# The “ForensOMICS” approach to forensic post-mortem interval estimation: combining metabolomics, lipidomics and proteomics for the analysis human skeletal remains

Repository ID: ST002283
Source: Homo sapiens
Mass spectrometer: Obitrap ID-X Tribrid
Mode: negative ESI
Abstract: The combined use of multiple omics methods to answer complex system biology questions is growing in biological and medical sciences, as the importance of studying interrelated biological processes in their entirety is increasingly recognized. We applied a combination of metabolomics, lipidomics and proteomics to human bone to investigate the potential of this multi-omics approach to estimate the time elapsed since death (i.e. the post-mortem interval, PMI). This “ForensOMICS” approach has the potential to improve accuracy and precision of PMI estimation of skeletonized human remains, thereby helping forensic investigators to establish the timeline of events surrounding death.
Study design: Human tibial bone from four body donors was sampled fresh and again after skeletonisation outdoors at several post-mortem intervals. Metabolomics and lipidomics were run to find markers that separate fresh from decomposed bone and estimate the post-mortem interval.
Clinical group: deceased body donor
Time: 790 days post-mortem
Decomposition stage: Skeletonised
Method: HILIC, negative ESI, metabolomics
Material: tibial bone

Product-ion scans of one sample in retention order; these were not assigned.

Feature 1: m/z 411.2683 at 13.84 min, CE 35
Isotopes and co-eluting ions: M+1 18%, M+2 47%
67.9453[351] 74.0554[394] 78.9183[999] 111.0643[393] 177.9233[381] 331.8695[394] 331.9144[375].

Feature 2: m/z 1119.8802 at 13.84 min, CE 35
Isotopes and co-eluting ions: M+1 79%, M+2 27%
109.0553[27] 152.8494[36] 173.0417[42] 208.8292[44] 240.8355[40] 557.0807[52] 597.9524[56] 687.4805[49] 923.7711[78] 941.7804[999] 987.4724[62] 1044.2987[57] 1055.8606[125].

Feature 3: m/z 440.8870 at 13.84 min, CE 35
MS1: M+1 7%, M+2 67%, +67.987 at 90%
94.9826[43] 146.0268[51] 146.9604[243] 174.9551[999] 275.7992[41] 300.6891[43] 304.9125[835] 389.6971[54] 438.4172[43].

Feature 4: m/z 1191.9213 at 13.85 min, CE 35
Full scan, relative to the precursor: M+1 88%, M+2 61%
114.9213[114] 124.0547[134] 125.1441[163] 142.1140[145] 142.1786[147] 167.8526[203] 186.0374[156] 251.8515[182] 997.7838[241] 1013.8173[962] 1055.8640[999].

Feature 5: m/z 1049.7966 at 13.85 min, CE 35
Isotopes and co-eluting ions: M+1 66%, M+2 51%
101.0688[439] 264.0495[740] 303.9374[726] 374.1714[999] 426.0943[800] 540.6180[695] 919.8006[810] 975.3987[769].

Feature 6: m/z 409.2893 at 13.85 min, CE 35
71.9791[846] 147.8192[842] 237.1208[999] 267.2087[906].

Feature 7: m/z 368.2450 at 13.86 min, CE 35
62.9758[403] 70.0605[332] 150.1852[334] 167.1802[354] 224.0762[500] 272.2433[341] 296.0970[501] 317.7788[379] 324.0917[999] 334.6844[326].

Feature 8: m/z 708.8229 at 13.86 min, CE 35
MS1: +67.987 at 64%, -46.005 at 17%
139.0395[355] 164.9270[757] 174.9563[999] 242.9427[539] 368.8889[719] 478.3874[461] 511.0060[441] 645.4835[455].

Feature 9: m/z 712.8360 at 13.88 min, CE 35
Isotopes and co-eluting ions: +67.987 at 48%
87.0062[122] 174.9563[513] 304.9146[999] 327.3577[118] 330.7531[143] 355.8917[122] 372.9012[145] 373.2773[121] 457.8579[145].

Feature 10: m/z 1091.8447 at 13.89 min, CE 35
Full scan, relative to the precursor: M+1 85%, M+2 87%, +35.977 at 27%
108.9995[524] 124.8575[635] 132.0824[646] 166.1997[865] 258.9685[866] 277.8734[897] 411.1579[889] 783.7255[999].

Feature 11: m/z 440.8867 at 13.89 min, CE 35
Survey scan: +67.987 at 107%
71.5412[42] 109.4710[44] 118.6676[41] 146.9603[315] 173.4066[415] 174.9550[999] 214.6973[44] 276.3957[44] 304.9124[751].

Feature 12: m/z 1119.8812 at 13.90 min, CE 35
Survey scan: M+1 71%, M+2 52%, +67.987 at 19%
125.0594[62] 142.9921[64] 190.8041[71] 248.1758[104] 424.7754[94] 592.1359[93] 941.7836[204] 942.7842[999] 1056.8717[153].

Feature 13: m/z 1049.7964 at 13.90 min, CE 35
125.0785[842] 128.0874[559] 154.0300[673] 355.6814[999] 361.0711[792] 411.1081[825] 416.1727[910] 422.1833[928] 520.5939[891] 869.6627[998].

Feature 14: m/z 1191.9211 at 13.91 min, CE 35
186.9217[126] 242.0547[160] 245.0782[150] 246.9194[163] 298.8444[142] 311.0739[137] 397.2566[164] 978.0363[169] 1014.8217[957] 1056.8668[999].

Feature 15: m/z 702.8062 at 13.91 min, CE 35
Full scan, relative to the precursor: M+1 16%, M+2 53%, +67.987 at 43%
112.9856[338] 164.9272[773] 174.9555[640] 294.8849[519] 304.9144[999] 348.9478[317] 375.7395[341] 376.6838[333] 396.3757[363] 399.9837[344] 409.7769[360] 450.2325[396] 477.3102[344] 511.6992[349] 519.5068[369].

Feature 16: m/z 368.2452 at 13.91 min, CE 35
71.8818[276] 127.0233[313] 224.0758[505] 284.1534[327] 296.0967[741] 324.0919[999].

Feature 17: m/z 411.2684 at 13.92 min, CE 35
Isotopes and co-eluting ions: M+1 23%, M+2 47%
78.9183[999] 120.8745[400] 135.9733[439] 334.9406[459].

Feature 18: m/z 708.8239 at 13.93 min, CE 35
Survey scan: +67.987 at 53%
86.0315[293] 97.9844[374] 131.9701[322] 164.9275[999] 174.9561[857] 232.9145[679] 281.7261[433] 368.8907[953] 551.7548[354] 569.1401[359] 631.1271[363].

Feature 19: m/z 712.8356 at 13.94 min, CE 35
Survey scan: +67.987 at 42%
92.9153[149] 102.1224[177] 174.9564[602] 202.7579[156] 301.7136[152] 304.9147[999] 336.6612[187] 372.9022[277] 440.8866[170] 482.1827[162] 653.9463[153].

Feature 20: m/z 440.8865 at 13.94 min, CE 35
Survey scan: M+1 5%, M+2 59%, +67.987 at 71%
138.0712[46] 138.1279[50] 142.8593[49] 146.9604[385] 163.9429[52] 174.9551[999] 200.1116[43] 200.8206[49] 201.9746[45] 226.9669[48] 304.9126[842] 333.7698[51].

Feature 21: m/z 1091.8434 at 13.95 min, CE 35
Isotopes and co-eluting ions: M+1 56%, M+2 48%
112.9161[588] 147.8690[705] 159.0646[621] 197.0862[765] 226.2653[720] 251.3083[810] 323.0500[830] 531.6788[999] 557.6684[866] 603.3704[887].

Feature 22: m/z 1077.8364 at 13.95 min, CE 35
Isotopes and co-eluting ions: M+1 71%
103.9892[39] 160.0627[48] 189.1816[50] 189.9908[60] 224.2574[53] 251.7635[57] 265.9977[46] 270.7566[52] 331.3842[65] 547.0316[67] 678.6020[75] 901.6020[65] 941.7802[999] 1013.8184[98].

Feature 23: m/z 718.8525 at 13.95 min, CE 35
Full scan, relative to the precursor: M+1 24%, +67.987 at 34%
105.8818[182] 133.1048[164] 174.9562[999] 242.9428[298] 249.8696[170] 262.8191[195] 310.9305[267] 346.1500[168] 378.9186[402] 461.6819[180] 485.3394[191] 573.2874[193] 672.3627[240].

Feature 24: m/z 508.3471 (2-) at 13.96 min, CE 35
99.8505[17] 128.2252[22] 128.6427[25] 146.9604[30] 160.9458[30] 164.5753[29] 173.4058[668] 174.9548[530] 204.9468[29] 277.2880[29] 304.9121[999] 325.0137[55] 372.8993[133] 393.9917[37] 432.9247[34] 493.6698[35] 537.7487[34] 629.9241[39].

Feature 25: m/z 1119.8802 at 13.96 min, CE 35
107.9768[31] 147.8953[48] 174.8259[41] 398.4635[57] 556.0463[62] 580.7452[52] 680.7281[59] 782.5724[51] 941.7798[999].

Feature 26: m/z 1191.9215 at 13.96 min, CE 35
112.1365[85] 113.0491[113] 125.9682[105] 145.1021[111] 356.8437[182] 370.7176[189] 964.7611[198] 1013.8185[280] 1014.8239[999] 1056.8691[822].

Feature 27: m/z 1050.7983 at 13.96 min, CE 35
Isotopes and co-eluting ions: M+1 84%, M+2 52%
106.0878[511] 107.0906[417] 112.1215[522] 121.1640[620] 136.0551[597] 137.9702[704] 160.8438[710] 182.1977[812] 186.0944[798] 226.1953[766] 324.1602[831] 342.7892[999] 383.0723[759] 394.9506[761] 440.0191[855] 474.7231[825] 634.9933[806] 783.3865[939].

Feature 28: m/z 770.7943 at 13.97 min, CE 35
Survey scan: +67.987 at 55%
97.0834[317] 98.8851[325] 108.9847[463] 112.0071[450] 125.1179[483] 131.1219[497] 144.8725[445] 150.8604[510] 151.8299[482] 164.9264[720] 174.9543[746] 175.0134[496] 195.9149[654] 304.9114[999] 310.2827[646] 336.1587[649] 350.4034[735] 362.8707[796].

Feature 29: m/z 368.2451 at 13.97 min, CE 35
224.0761[361] 236.0400[271] 268.0647[255] 296.0977[485] 324.0919[999] 333.9602[251] 344.1820[260].

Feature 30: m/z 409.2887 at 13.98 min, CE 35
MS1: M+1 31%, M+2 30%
67.9447[860] 174.2193[867] 193.0185[958] 195.9527[999] 290.1063[858] 369.1231[945] 403.2119[908].

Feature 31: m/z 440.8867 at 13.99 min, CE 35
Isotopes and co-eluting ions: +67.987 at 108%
110.8747[42] 146.9604[320] 174.9551[999] 228.9685[44] 304.9124[705].

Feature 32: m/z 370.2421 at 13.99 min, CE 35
76.9433[570] 112.9850[999] 118.0601[597] 125.0952[571] 276.2427[504].

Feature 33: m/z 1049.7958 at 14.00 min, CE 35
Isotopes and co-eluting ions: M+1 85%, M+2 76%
110.9912[534] 117.1064[556] 125.1280[705] 285.8696[850] 393.3594[822] 407.0238[999] 409.2109[918] 456.8995[933].

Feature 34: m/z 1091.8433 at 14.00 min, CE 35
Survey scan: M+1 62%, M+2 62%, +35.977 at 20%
125.1277[523] 159.9162[698] 293.7106[923] 391.7479[819] 428.9630[788] 457.8386[755] 494.4425[777] 970.0751[999] 1066.2745[948] 1084.7076[938].

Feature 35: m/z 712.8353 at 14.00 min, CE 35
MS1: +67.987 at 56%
92.1272[165] 125.9858[164] 174.9564[654] 195.2352[189] 304.9144[999] 372.8997[243] 657.5886[200] 692.0775[232].

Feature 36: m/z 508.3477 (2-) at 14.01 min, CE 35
102.6497[16] 110.4104[20] 116.1946[24] 117.9980[21] 125.0324[23] 136.1290[27] 142.6618[24] 146.9604[42] 147.5416[23] 154.4259[26] 168.9336[25] 171.9660[25] 173.4050[277] 174.9549[413] 283.0179[33] 304.9120[999] 372.8987[93].

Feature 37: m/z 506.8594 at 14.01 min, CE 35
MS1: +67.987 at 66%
80.0201[242] 110.0670[259] 117.9967[260] 159.9085[246] 166.9234[999] 171.2217[235] 174.9552[872] 234.9101[409] 247.0056[269] 286.3279[295] 337.0220[284] 436.9227[253].

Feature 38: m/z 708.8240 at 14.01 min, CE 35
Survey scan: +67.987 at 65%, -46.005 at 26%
164.9272[586] 174.9564[984] 232.9141[638] 285.9020[376] 290.8219[428] 306.9620[354] 368.8909[999].

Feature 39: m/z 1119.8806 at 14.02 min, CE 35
114.9296[31] 115.9124[29] 125.0911[48] 134.0549[34] 147.8740[36] 155.2040[34] 157.9059[37] 294.1866[55] 368.7268[44] 396.7242[48] 419.3806[47] 472.9776[46] 499.1573[50] 687.4834[63] 941.7798[999] 975.7385[49] 1055.8619[61].

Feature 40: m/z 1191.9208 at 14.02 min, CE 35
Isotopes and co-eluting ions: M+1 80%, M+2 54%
121.1189[107] 260.0463[179] 298.9135[160] 468.9497[164] 552.8539[190] 694.6216[175] 715.0949[175] 1014.8221[871] 1056.8676[999].
